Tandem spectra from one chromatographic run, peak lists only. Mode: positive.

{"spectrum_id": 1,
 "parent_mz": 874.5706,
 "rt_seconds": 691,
 "productMz": [135.000, 140.059, 146.981, 158.914, 158.963, 205.062, 226.951, 227.953, 256.911, 264.060, 270.980, 294.934, 301.136, 354.204, 362.925, 670.610, 671.554, 671.627, 808.422, 808.546, 810.506, 871.615],
 "height": [6, 3, 3, 4, 83, 3, 100, 4, 3, 3, 3, 6, 4, 3, 9, 23, 3, 10, 3, 6, 10, 4]}

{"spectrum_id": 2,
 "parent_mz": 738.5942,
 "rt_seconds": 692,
 "productMz": [155.025, 176.052, 197.977, 226.823, 226.949, 299.066, 312.043, 313.276, 329.208, 362.933, 399.169, 413.264, 437.186, 599.489, 600.493, 604.507, 670.411, 670.609, 671.441, 671.615, 672.416, 672.572, 672.625, 673.526, 674.528, 674.607, 675.610, 736.579],
 "height": [2, 2, 1, 1, 12, 2, 1, 4, 2, 2, 1, 1, 1, 3, 1, 1, 2, 100, 2, 47, 1, 4, 9, 2, 4, 12, 2, 2]}

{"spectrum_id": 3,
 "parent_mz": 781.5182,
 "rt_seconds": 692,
 "productMz": [170.026, 174.950, 184.049, 226.956, 228.112, 243.141, 244.137, 270.972, 332.944, 359.025, 389.205, 528.240, 538.341, 538.374, 539.366, 644.473, 644.526, 644.603, 645.508, 645.605, 646.618, 722.451, 725.480, 726.448, 766.491, 767.489, 767.533, 781.518],
 "height": [3, 3, 4, 9, 4, 12, 3, 5, 3, 2, 4, 3, 6, 5, 5, 4, 4, 39, 6, 19, 3, 2, 3, 3, 4, 2, 3, 100]}

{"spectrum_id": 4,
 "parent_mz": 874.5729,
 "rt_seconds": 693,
 "productMz": [134.998, 158.963, 159.973, 162.050, 226.895, 226.951, 270.979, 362.932, 461.196, 670.605, 671.563, 671.621, 808.475],
 "height": [6, 66, 5, 5, 4, 100, 6, 7, 4, 26, 7, 12, 7]}

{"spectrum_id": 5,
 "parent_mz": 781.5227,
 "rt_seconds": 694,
 "productMz": [132.985, 137.117, 146.981, 163.020, 184.070, 216.916, 226.948, 228.115, 243.132, 299.026, 421.243, 463.219, 514.974, 538.388, 539.386, 644.411, 644.465, 644.593, 645.597, 646.542, 646.609, 647.595, 766.481, 781.520],
 "height": [7, 4, 5, 4, 7, 4, 14, 5, 13, 4, 5, 5, 4, 7, 5, 6, 8, 100, 46, 4, 28, 6, 7, 85]}

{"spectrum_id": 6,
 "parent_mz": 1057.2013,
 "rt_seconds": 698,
 "productMz": [226.951, 362.922, 379.918, 447.904, 467.102, 468.101, 469.100, 470.107, 490.998, 491.061, 492.061, 493.055, 541.116, 542.116, 543.116, 565.080, 566.080, 567.077, 568.052, 568.091, 987.239, 988.242, 989.201, 1009.144, 1009.197, 1010.176, 1010.205, 1011.188],
 "height": [48, 11, 7, 8, 66, 28, 15, 7, 7, 37, 18, 9, 44, 18, 12, 100, 48, 24, 9, 12, 7, 7, 10, 9, 7, 7, 9, 11]}

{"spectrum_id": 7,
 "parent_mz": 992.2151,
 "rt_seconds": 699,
 "productMz": [158.965, 226.948, 270.984, 312.028, 355.068, 362.901, 362.937, 421.234, 430.907, 447.894, 448.906, 498.902, 670.605, 784.471, 987.213, 987.959, 988.214, 988.920, 989.020, 989.214, 989.783, 990.213, 992.222],
 "height": [1, 6, 2, 1, 1, 2, 2, 1, 1, 1, 1, 2, 1, 1, 5, 2, 60, 3, 5, 100, 1, 67, 21]}

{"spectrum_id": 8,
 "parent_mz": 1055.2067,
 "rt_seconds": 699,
 "productMz": [158.965, 226.948, 294.936, 362.927, 430.897, 467.031, 467.096, 468.098, 469.093, 491.012, 491.064, 492.044, 493.052, 541.122, 542.125, 543.114, 565.085, 566.081, 567.069, 568.082, 784.481, 987.208, 988.200, 988.243, 1009.163, 1010.194, 1011.197, 1012.200],
 "height": [29, 89, 12, 21, 11, 13, 98, 38, 24, 9, 36, 9, 12, 33, 21, 11, 100, 33, 35, 16, 15, 12, 9, 12, 10, 11, 12, 9]}

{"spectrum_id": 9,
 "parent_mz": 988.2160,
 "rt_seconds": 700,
 "productMz": [158.964, 223.062, 225.028, 226.951, 284.997, 294.941, 297.084, 299.062, 300.055, 301.060, 355.062, 356.066, 357.069, 358.060, 359.025, 360.027, 361.024, 362.028, 371.095, 372.102, 373.085, 429.095, 430.095, 431.087, 447.119, 784.475, 986.644, 988.218],
 "height": [4, 3, 2, 13, 3, 2, 2, 8, 2, 5, 7, 6, 9, 2, 7, 3, 5, 2, 5, 3, 5, 3, 3, 3, 2, 2, 2, 100]}

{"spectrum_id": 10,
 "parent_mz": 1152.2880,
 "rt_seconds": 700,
 "productMz": [158.961, 223.053, 226.948, 239.087, 294.929, 355.044, 355.072, 356.061, 357.065, 359.034, 360.032, 361.024, 362.919, 371.100, 372.079, 372.110, 373.091, 406.953, 429.085, 430.086, 430.910, 445.116, 446.112, 448.122, 472.913, 474.938, 567.084, 1152.286],
 "height": [4, 4, 18, 4, 5, 5, 11, 8, 6, 5, 4, 5, 7, 12, 5, 5, 8, 5, 9, 9, 8, 4, 4, 5, 5, 5, 4, 100]}

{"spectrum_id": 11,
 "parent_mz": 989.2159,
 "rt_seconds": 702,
 "productMz": [135.002, 226.949, 299.070, 301.051, 355.069, 356.077, 357.063, 358.075, 359.014, 361.023, 362.925, 371.105, 372.094, 374.101, 375.070, 430.099, 430.911, 433.089, 447.108, 447.893, 645.597, 784.479, 785.483, 986.913, 987.018, 987.072, 987.214, 989.211],
 "height": [3, 14, 3, 3, 6, 3, 9, 4, 4, 2, 4, 2, 3, 2, 3, 2, 2, 2, 2, 2, 2, 4, 3, 2, 6, 10, 100, 76]}

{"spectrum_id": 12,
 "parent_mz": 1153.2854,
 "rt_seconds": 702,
 "productMz": [226.948, 297.086, 299.059, 300.060, 355.071, 356.064, 357.068, 358.050, 359.025, 361.024, 362.921, 371.102, 372.099, 373.099, 374.102, 375.075, 429.091, 430.085, 430.919, 431.069, 445.117, 474.954, 498.907, 644.600, 1150.915, 1151.034, 1151.286, 1153.287],
 "height": [8, 2, 3, 2, 6, 5, 6, 2, 4, 3, 2, 4, 4, 4, 2, 2, 3, 4, 5, 2, 3, 3, 2, 2, 2, 2, 77, 100]}

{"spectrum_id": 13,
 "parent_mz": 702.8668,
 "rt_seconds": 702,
 "productMz": [124.999, 158.963, 159.974, 162.048, 173.024, 177.168, 184.072, 185.074, 226.949, 227.954, 228.953, 294.849, 294.936, 303.025, 335.191, 362.918, 385.972, 425.224, 430.911, 534.956],
 "height": [2, 27, 1, 2, 1, 2, 26, 4, 100, 6, 2, 1, 4, 1, 1, 5, 1, 1, 2, 1]}

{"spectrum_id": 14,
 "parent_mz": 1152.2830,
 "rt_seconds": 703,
 "productMz": [226.951, 239.080, 270.976, 297.086, 299.065, 300.061, 336.931, 355.069, 356.069, 357.066, 358.058, 359.022, 360.029, 361.027, 362.924, 371.100, 372.095, 373.084, 429.092, 430.891, 431.081, 446.104, 447.110, 474.947, 505.102, 542.942, 744.859, 1152.289],
 "height": [14, 3, 5, 3, 6, 7, 4, 11, 14, 5, 4, 8, 4, 5, 6, 12, 7, 6, 9, 5, 5, 4, 4, 3, 3, 3, 3, 100]}

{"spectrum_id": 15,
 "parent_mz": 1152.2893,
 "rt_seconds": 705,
 "productMz": [158.962, 167.039, 223.053, 226.917, 226.951, 270.973, 299.058, 300.061, 338.967, 355.070, 356.073, 357.071, 359.021, 360.022, 361.024, 362.929, 371.098, 372.106, 373.105, 406.951, 415.042, 429.095, 430.077, 430.899, 431.094, 474.945, 608.883, 1152.297],
 "height": [5, 4, 4, 4, 38, 8, 7, 4, 5, 17, 9, 4, 5, 4, 5, 9, 18, 6, 13, 6, 5, 7, 6, 6, 5, 4, 4, 100]}

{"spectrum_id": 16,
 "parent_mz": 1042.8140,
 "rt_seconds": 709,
 "productMz": [158.966, 174.962, 176.072, 226.911, 226.950, 227.956, 270.978, 285.965, 290.969, 294.932, 355.059, 356.065, 359.043, 362.924, 366.024, 371.098, 420.892, 430.917, 431.880, 498.901, 501.951, 566.880, 634.852, 634.893, 702.851, 1039.260, 1040.299, 1040.348],
 "height": [13, 4, 4, 5, 100, 8, 5, 4, 4, 11, 4, 4, 4, 69, 5, 5, 5, 47, 6, 28, 5, 19, 7, 4, 7, 4, 7, 6]}

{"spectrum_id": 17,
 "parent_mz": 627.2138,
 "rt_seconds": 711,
 "productMz": [135.007, 158.967, 200.950, 204.059, 216.920, 217.932, 226.950, 228.953, 286.932, 286.989, 301.138, 302.096, 302.121, 302.143, 341.365, 349.060, 350.053, 367.076, 421.252, 561.361, 625.157],
 "height": [10, 11, 6, 6, 8, 6, 6, 5, 5, 9, 100, 9, 19, 15, 6, 12, 7, 6, 10, 5, 7]}

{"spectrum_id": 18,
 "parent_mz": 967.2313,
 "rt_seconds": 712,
 "productMz": [135.005, 158.967, 200.949, 226.952, 243.941, 256.922, 263.077, 270.980, 284.922, 298.014, 301.023, 338.948, 355.056, 356.058, 360.024, 363.927, 420.883, 430.869, 430.943, 472.908, 491.925, 494.298, 644.590, 686.429, 839.518, 963.215, 965.219, 967.230],
 "height": [5, 6, 10, 24, 6, 4, 3, 14, 4, 4, 5, 4, 4, 6, 5, 4, 6, 4, 3, 5, 4, 3, 7, 5, 4, 3, 41, 100]}

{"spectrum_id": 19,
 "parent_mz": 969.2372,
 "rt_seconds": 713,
 "productMz": [134.953, 158.963, 162.041, 176.065, 200.950, 210.987, 226.918, 226.950, 260.942, 270.977, 294.944, 362.922, 406.951, 430.907, 448.958, 449.125, 493.003, 498.886, 500.811, 596.912, 627.938, 652.515, 965.222, 966.131, 966.228, 967.090, 967.236, 969.243],
 "height": [3, 6, 3, 3, 3, 3, 4, 43, 3, 8, 3, 9, 3, 11, 3, 3, 3, 3, 2, 2, 3, 2, 5, 4, 16, 10, 100, 60]}

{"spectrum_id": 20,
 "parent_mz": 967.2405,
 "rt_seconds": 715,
 "productMz": [158.963, 163.029, 216.911, 226.034, 226.949, 252.958, 270.978, 284.897, 301.051, 314.021, 336.892, 352.869, 352.906, 355.052, 356.056, 362.924, 363.923, 420.884, 430.915, 431.879, 627.912, 631.272, 769.445, 908.627, 965.129, 965.205, 965.247, 967.240],
 "height": [9, 3, 3, 3, 16, 3, 10, 3, 3, 4, 3, 3, 5, 4, 3, 13, 4, 4, 8, 3, 4, 3, 3, 3, 5, 9, 13, 100]}

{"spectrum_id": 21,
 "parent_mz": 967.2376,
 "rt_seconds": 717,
 "productMz": [135.004, 158.967, 200.956, 223.069, 226.949, 270.978, 280.997, 294.946, 301.145, 302.074, 336.932, 352.908, 356.073, 357.062, 362.919, 421.231, 423.950, 430.909, 488.873, 498.902, 532.801, 556.858, 599.445, 688.649, 696.935, 769.476, 965.231, 967.243],
 "height": [5, 7, 4, 4, 39, 16, 4, 5, 4, 5, 9, 7, 6, 5, 9, 4, 5, 10, 4, 6, 4, 5, 4, 4, 5, 4, 10, 100]}

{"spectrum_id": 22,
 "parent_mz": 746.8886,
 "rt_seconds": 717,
 "productMz": [134.007, 135.004, 158.964, 174.985, 200.952, 202.992, 226.952, 264.911, 269.992, 270.975, 314.991, 321.138, 336.927, 336.993, 341.051, 368.924, 373.225, 404.908, 406.054, 408.975, 421.198, 421.236, 430.901, 666.821],
 "height": [6, 37, 30, 5, 45, 9, 47, 5, 9, 100, 6, 5, 11, 5, 5, 5, 5, 8, 6, 5, 8, 13, 7, 5]}

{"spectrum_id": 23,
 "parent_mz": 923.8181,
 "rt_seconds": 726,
 "productMz": [158.961, 187.126, 200.919, 200.956, 226.950, 227.958, 243.903, 243.940, 294.903, 294.934, 311.928, 362.922, 378.874, 378.921, 379.900, 380.959, 430.903, 447.905, 512.901, 566.857, 583.873, 725.544, 784.500, 785.411, 785.441, 785.507, 792.478, 921.759],
 "height": [14, 5, 6, 14, 100, 10, 7, 15, 7, 8, 9, 17, 6, 5, 11, 7, 19, 18, 5, 5, 8, 6, 6, 8, 8, 6, 8, 5]}

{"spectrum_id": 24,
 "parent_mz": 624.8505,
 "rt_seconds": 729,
 "productMz": [128.957, 134.997, 158.965, 200.948, 216.915, 218.925, 226.950, 269.931, 287.939, 301.138, 309.955, 331.954, 349.061, 351.957, 393.977, 415.961, 455.978, 477.981, 539.970, 540.009, 541.008, 558.013, 559.017, 560.253, 621.878, 622.027, 622.960, 623.035],
 "height": [2, 3, 10, 8, 9, 3, 13, 4, 3, 15, 3, 8, 3, 3, 4, 3, 7, 6, 6, 16, 6, 5, 3, 7, 3, 100, 4, 21]}

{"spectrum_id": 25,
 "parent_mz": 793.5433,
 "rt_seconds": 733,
 "productMz": [146.981, 158.962, 164.006, 167.979, 184.075, 185.991, 200.952, 226.953, 227.955, 317.891, 336.921, 388.841, 404.913, 430.917, 542.489, 543.405, 543.493, 544.253, 544.488, 649.509, 666.487, 667.382, 667.490, 668.500, 725.556, 726.563, 727.560, 753.485],
 "height": [20, 11, 6, 6, 19, 6, 11, 33, 4, 5, 9, 5, 4, 6, 85, 5, 33, 5, 11, 4, 100, 4, 44, 7, 65, 31, 9, 4]}

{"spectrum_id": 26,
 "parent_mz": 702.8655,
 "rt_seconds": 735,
 "productMz": [158.964, 184.073, 185.076, 200.955, 226.951, 227.956, 294.938, 362.926, 363.922, 430.915, 498.904, 566.887],
 "height": [8, 100, 5, 2, 72, 3, 6, 18, 1, 10, 1, 1]}

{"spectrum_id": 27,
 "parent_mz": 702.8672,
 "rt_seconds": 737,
 "productMz": [158.965, 184.073, 185.076, 200.955, 226.952, 227.955, 294.936, 362.923, 363.926, 430.916, 498.903],
 "height": [6, 100, 8, 2, 57, 2, 4, 12, 1, 8, 1]}

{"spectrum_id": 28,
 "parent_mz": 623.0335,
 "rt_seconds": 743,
 "productMz": [245.938, 248.978, 269.993, 287.948, 289.938, 291.939, 301.143, 311.940, 329.955, 331.949, 351.951, 373.972, 393.975, 395.962, 413.979, 415.970, 455.929, 455.974, 457.983, 475.956, 475.996, 477.908, 477.988, 478.990, 540.004, 541.018, 558.018, 623.031],
 "height": [7, 4, 4, 5, 4, 5, 5, 5, 8, 14, 5, 4, 22, 5, 13, 16, 5, 16, 10, 6, 21, 4, 42, 6, 93, 11, 29, 100]}

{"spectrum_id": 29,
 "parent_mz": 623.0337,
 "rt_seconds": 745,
 "productMz": [125.990, 168.005, 269.938, 274.935, 287.948, 289.942, 301.132, 329.958, 331.952, 333.957, 351.956, 352.951, 371.970, 373.964, 393.970, 411.979, 413.972, 415.970, 416.961, 455.989, 457.987, 475.988, 477.989, 478.972, 540.008, 541.010, 558.012, 623.033],
 "height": [9, 4, 6, 6, 6, 10, 10, 5, 15, 5, 11, 6, 5, 4, 28, 5, 16, 13, 5, 20, 5, 26, 47, 7, 100, 15, 47, 83]}

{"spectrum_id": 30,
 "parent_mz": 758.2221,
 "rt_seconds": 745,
 "productMz": [149.044, 167.055, 184.072, 185.077, 225.044, 226.048, 239.096, 240.098, 281.051, 285.014, 299.063, 300.063, 301.045, 341.015, 344.977, 345.975, 355.069, 359.027, 360.025, 361.028, 373.077, 415.040, 416.042, 417.034, 429.089, 430.082, 431.090, 503.103],
 "height": [8, 57, 30, 9, 26, 14, 60, 11, 16, 13, 100, 23, 9, 11, 11, 8, 30, 67, 16, 8, 9, 30, 12, 8, 20, 8, 9, 12]}

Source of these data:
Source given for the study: animalia
MS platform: maXis
Preparation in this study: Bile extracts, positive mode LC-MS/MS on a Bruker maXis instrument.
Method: positive mode LC-MS/MS, maXis
Material: bile
Study: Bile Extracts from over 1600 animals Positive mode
